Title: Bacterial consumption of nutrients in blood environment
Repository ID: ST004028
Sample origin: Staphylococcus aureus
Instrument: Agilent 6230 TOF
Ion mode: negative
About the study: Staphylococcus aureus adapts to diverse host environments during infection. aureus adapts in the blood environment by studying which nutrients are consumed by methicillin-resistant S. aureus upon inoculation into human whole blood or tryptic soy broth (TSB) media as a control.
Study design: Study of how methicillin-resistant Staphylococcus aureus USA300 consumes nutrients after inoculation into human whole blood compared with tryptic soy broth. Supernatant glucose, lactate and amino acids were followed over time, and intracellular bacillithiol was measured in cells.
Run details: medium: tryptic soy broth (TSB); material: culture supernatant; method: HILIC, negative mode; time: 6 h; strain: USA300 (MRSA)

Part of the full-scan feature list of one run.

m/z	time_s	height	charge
404.138	69	1.6e4	-
486.199	69	1.6e4	-
259.016	69	1.4e4	-
474.184	69	1.4e4	-
553.192	69	1.3e4	-
546.203	69	1.3e4	-
410.121	69	1.2e4	-
409.129	69	1.1e4	-
446.159	69	1.0e4	-
137.968	69	9.6e3	-
419.132	70	4.7e4	-
452.100	70	4.1e4	-
180.980	70	3.7e4	-
1024.006	70	3.4e4	-
617.230	70	3.1e4	1
163.040	70	3.1e4	-
401.073	70	3.0e4	-
142.992	70	2.9e4	-
185.003	70	2.4e4	-
375.135	70	2.2e4	-
261.029	70	2.2e4	-
197.014	70	2.0e4	-
538.167	70	1.7e4	-
376.115	70	1.5e4	-
543.190	70	1.4e4	-
433.140	70	1.2e4	-
460.169	70	8.6e3	-
158.080	71	3.6e4	-
232.029	71	2.6e4	-
99.008	71	2.0e4	-
1158.986	71	8.8e3	-
172.096	72	3.1e4	-
345.963	73	3.3e4	1
327.998	73	3.1e4	-
290.943	73	2.4e4	-
619.038	73	2.1e4	-
130.997	73	1.9e4	-
547.174	73	1.5e4	-
57.035	73	1.0e4	-
855.254	74	2.7e4	1
545.205	74	1.5e4	-
586.141	74	6.5e3	-
672.236	75	3.8e4	-
1010.026	75	3.3e4	1
173.091	75	1.6e4	-
115.000	76	4.1e4	-
205.029	76	3.6e4	-
232.047	76	2.2e4	-
190.040	76	2.2e4	-
152.990	76	1.9e4	-
768.340	76	1.8e4	1
142.049	76	1.4e4	-
72.993	76	1.3e4	-
352.092	76	1.3e4	-
410.141	76	1.3e4	-
860.310	76	1.2e4	-
219.009	76	1.2e4	-
678.278	76	1.0e4	-
661.253	76	9.6e3	-
312.079	76	8.5e3	-
448.144	76	7.7e3	-
531.196	76	6.3e3	-
257.033	77	5.0e4	-
197.806	77	4.5e4	-
630.141	77	4.4e4	-
169.022	77	4.0e4	-
196.037	77	3.7e4	-
110.976	77	3.7e4	-
174.071	77	3.4e4	-
195.810	77	3.4e4	-
197.018	77	2.9e4	-
118.998	77	2.9e4	-
434.140	77	2.8e4	-
1107.047	77	2.6e4	-
215.014	77	2.4e4	-
138.861	77	2.2e4	-
222.020	77	1.7e4	-
635.206	77	1.7e4	1
243.017	77	1.7e4	-
178.037	77	1.7e4	-
149.996	77	1.5e4	-
75.008	77	1.5e4	-
71.014	77	1.3e4	-
144.062	77	1.3e4	-
1053.872	77	1.3e4	-
251.067	77	1.2e4	-
657.189	77	1.0e4	-
347.028	77	1.0e4	-
148.028	77	9.7e3	-
882.292	77	9.3e3	-
664.258	77	8.9e3	-
137.981	77	8.7e3	-
528.121	77	8.1e3	-
387.065	77	7.2e3	-
122.975	77	6.5e3	-
1054.015	77	5.7e3	-
105.018	78	4.6e4	-
331.148	78	2.9e4	-
220.076	78	2.1e4	-
691.231	78	2.0e4	-
267.104	78	1.6e4	-
171.020	78	1.5e4	-
548.176	78	1.5e4	1
116.034	78	1.2e4	-
562.191	78	1.2e4	-
199.025	78	7.6e3	-
813.261	78	7.4e3	-
802.309	78	7.1e3	-
130.047	79	3.0e4	-
619.211	79	2.3e4	1
239.075	79	2.2e4	-
363.106	79	1.8e4	-
149.008	79	1.4e4	-
773.283	79	1.0e4	-
916.341	79	9.7e3	1
633.240	79	7.5e3	-
379.111	79	7.1e3	-
130.927	79	7.1e3	-
787.296	79	6.6e3	-
262.088	80	3.2e4	-
189.949	80	2.8e4	-
342.047	80	1.0e4	-
116.925	80	1.0e4	-
152.009	80	8.5e3	-
102.019	80	7.0e3	-
401.058	81	1.7e4	-
317.117	81	1.5e4	-
361.149	81	1.3e4	-
345.097	81	1.3e4	-
206.062	81	1.3e4	-
455.131	81	9.8e3	-
844.319	81	7.6e3	-
1021.594	81	6.8e3	-
163.024	82	4.1e4	-
276.102	82	3.5e4	-
306.081	82	2.7e4	-
280.094	82	2.4e4	-
733.288	82	2.2e4	1
715.277	82	2.1e4	1
299.039	82	2.0e4	-
197.027	82	1.6e4	-
160.023	82	1.6e4	-
419.159	82	1.5e4	-
327.083	82	1.4e4	-
249.072	82	1.4e4	-
651.188	82	9.7e3	-
490.166	82	9.1e3	-
337.113	82	8.8e3	-
502.191	82	8.4e3	-
130.953	82	7.9e3	-
407.142	82	6.7e3	-
558.201	82	6.2e3	-
304.086	82	5.9e3	-
449.152	82	5.8e3	-
392.127	83	3.3e4	1
501.196	83	2.7e4	-
477.180	83	1.9e4	-
207.046	83	1.8e4	-
519.167	83	1.6e4	1
485.186	83	1.4e4	-
299.079	83	1.4e4	-
584.250	83	1.0e4	-
408.135	83	9.8e3	-
566.187	83	9.5e3	-
412.127	83	9.3e3	-
491.191	83	8.1e3	-
462.168	83	8.0e3	-
488.181	83	7.8e3	-
446.169	83	7.8e3	-
335.099	83	7.7e3	-
131.044	83	7.4e3	-
796.303	83	7.2e3	-
703.263	83	7.1e3	-
616.237	83	7.0e3	-
314.087	83	6.9e3	-
571.146	83	6.8e3	-
425.141	83	6.5e3	-
600.229	83	6.0e3	-
475.198	84	2.4e4	-
296.059	84	1.4e4	-
525.164	84	1.1e4	1
445.170	84	7.6e3	-
872.311	84	7.0e3	-
441.115	84	6.8e3	-
588.198	85	3.2e4	-
590.212	85	6.9e3	-
598.191	85	6.3e3	-
400.092	85	5.9e3	-
495.140	86	1.0e4	-
341.093	87	1.2e4	-
249.964	87	1.1e4	-
158.990	87	1.0e4	-
298.057	87	7.9e3	-
383.059	88	3.6e4	-
339.033	88	2.5e4	-
383.116	88	2.1e4	-
190.034	88	1.9e4	-
571.496	88	1.9e4	-
626.170	88	1.7e4	-
202.035	88	1.7e4	-
515.133	88	1.2e4	-
334.114	88	1.2e4	-
201.052	88	1.1e4	-
401.064	88	1.0e4	-
285.064	88	9.1e3	-
660.213	88	6.6e3	-
572.194	88	6.0e3	-
188.019	89	4.0e4	-
276.094	89	2.6e4	-
222.042	89	1.4e4	-
214.029	89	1.2e4	-
176.054	90	4.9e4	-
254.078	90	4.3e4	-
424.160	90	3.4e4	-
224.047	90	2.9e4	-
281.084	90	2.8e4	-
212.034	90	2.5e4	-
668.240	90	2.2e4	-
202.068	90	2.2e4	-
325.181	90	2.0e4	-
216.060	90	1.9e4	-
331.012	90	1.9e4	-
429.153	90	1.9e4	-
256.074	90	1.7e4	-
170.044	90	1.7e4	-
264.934	90	9.3e3	-
479.159	91	4.8e4	-
412.111	91	4.2e4	-
138.983	91	3.7e4	-
132.029	91	3.1e4	-
653.219	91	2.7e4	-
505.177	91	2.5e4	-
305.089	91	1.7e4	-
559.190	91	1.4e4	-
194.996	92	3.9e4	-
397.133	92	3.8e4	-
480.161	92	2.9e4	-
735.284	92	2.5e4	-
207.993	92	2.5e4	-
329.013	92	2.4e4	-
337.056	92	2.0e4	-
229.042	92	1.9e4	-
303.082	92	1.8e4	-
415.093	92	1.8e4	-
384.098	92	1.5e4	-
232.048	92	1.4e4	-
94.981	92	1.3e4	-
113.936	93	4.1e4	-
461.180	93	4.0e4	-
599.270	93	3.3e4	-
669.314	93	3.0e4	-
391.161	93	2.8e4	-
387.156	93	2.7e4	-
234.053	93	2.6e4	-
460.160	93	2.1e4	-
274.073	93	1.8e4	-
567.304	93	1.4e4	-
180.009	93	1.2e4	-
219.051	93	1.1e4	-
379.120	94	4.7e4	1
585.260	94	4.7e4	-
110.975	94	4.6e4	-
580.200	94	4.6e4	-
484.113	94	3.6e4	-
182.997	94	3.6e4	-
768.344	94	3.4e4	1
262.059	94	3.2e4	-
437.131	94	2.5e4	-
245.075	94	2.4e4	-
151.006	94	2.2e4	-
507.171	94	2.2e4	-
185.992	94	2.1e4	-
683.337	94	2.1e4	-
430.096	94	1.9e4	-
122.975	94	1.9e4	-
388.970	94	1.6e4	-
510.178	94	1.4e4	-
546.198	94	1.3e4	-
183.976	94	1.0e4	-
158.041	94	8.9e3	-
393.142	95	4.8e4	-
471.172	95	4.6e4	-
687.265	95	4.4e4	-
566.185	95	4.2e4	-
395.114	95	4.0e4	-
406.138	95	3.8e4	-
136.029	95	3.4e4	-
394.123	95	2.9e4	-
79.957	95	2.2e4	-
368.101	95	2.0e4	-
290.096	95	2.0e4	-
414.105	95	1.9e4	-
553.289	95	1.8e4	-
409.133	95	1.7e4	-
615.246	95	1.4e4	-
403.067	95	1.2e4	-
638.228	95	1.2e4	-
75.008	95	1.1e4	-
285.071	96	4.1e4	-
475.192	96	3.2e4	-
184.018	96	3.1e4	-
137.970	96	1.6e4	-
534.291	96	1.3e4	-
312.158	96	1.1e4	-
651.259	96	9.2e3	-
428.098	97	4.9e4	-
444.113	97	3.0e4	-
450.151	97	2.8e4	-
455.032	97	2.7e4	-
449.137	97	2.7e4	-
495.162	97	2.4e4	-
446.095	97	2.4e4	-
511.157	97	2.4e4	-
137.891	97	2.4e4	-
288.978	97	2.4e4	-
509.183	97	2.1e4	-
429.095	97	1.3e4	-
140.931	97	1.2e4	-
583.170	97	9.7e3	-
571.134	98	3.7e4	-
347.031	98	3.5e4	-
448.043	98	3.0e4	-
336.992	98	2.8e4	-
551.153	98	2.7e4	-
195.992	98	2.4e4	-
361.043	98	2.0e4	-
387.067	98	1.5e4	-
130.956	98	1.4e4	-
450.053	98	1.3e4	-
286.067	98	1.2e4	-
449.057	98	1.2e4	-
443.016	98	1.1e4	-
154.964	98	9.9e3	-
654.229	98	7.8e3	-
178.840	99	4.1e4	-
208.952	99	3.1e4	-
233.946	99	2.5e4	-
302.031	99	2.3e4	-
346.012	99	2.3e4	-
212.910	99	2.2e4	-
180.837	99	1.9e4	-
510.858	99	1.5e4	-
630.816	99	1.5e4	-
658.166	99	1.4e4	-
532.840	99	1.4e4	-
145.923	99	9.7e3	-
280.980	99	8.5e3	-
401.069	99	8.1e3	-
1158.997	99	7.8e3	-
90.027	99	7.2e3	-
555.177	100	3.6e4	-
494.098	100	2.6e4	-
360.034	100	2.5e4	-
225.085	100	2.3e4	-
314.904	100	2.1e4	-
159.964	100	2.1e4	-
414.092	100	1.9e4	-
707.265	100	1.9e4	-
176.934	100	1.6e4	-
1017.973	100	1.6e4	-
203.065	100	1.2e4	-
398.098	100	1.2e4	-
283.038	100	1.2e4	-
490.121	100	9.9e3	-
221.032	100	8.9e3	-
572.990	101	4.7e4	-
456.113	101	4.3e4	-
558.974	101	3.2e4	-
278.988	101	2.7e4	-
380.041	101	1.8e4	-
656.951	101	1.6e4	-
717.236	101	1.5e4	-
294.993	101	1.3e4	-
692.950	101	1.3e4	-
569.171	101	1.3e4	-
245.017	101	1.0e4	-
843.250	101	9.2e3	-
577.138	101	8.7e3	-
837.398	101	8.1e3	-
831.267	101	7.5e3	-
475.014	102	2.4e4	-
1057.885	102	2.2e4	-
460.997	102	1.9e4	-
377.038	102	1.9e4	-
497.131	102	1.8e4	-
394.057	102	1.8e4	-
703.228	102	1.6e4	-
1056.930	102	1.5e4	-
585.118	102	1.3e4	-
733.099	102	1.2e4	-
568.172	102	1.1e4	-
678.933	102	1.0e4	-
569.243	102	8.7e3	-
594.976	102	8.6e3	-
580.958	102	7.5e3	-
937.021	102	7.4e3	-
442.098	103	5.0e4	-
379.029	103	3.1e4	-
154.927	103	2.3e4	-
719.083	103	2.1e4	-
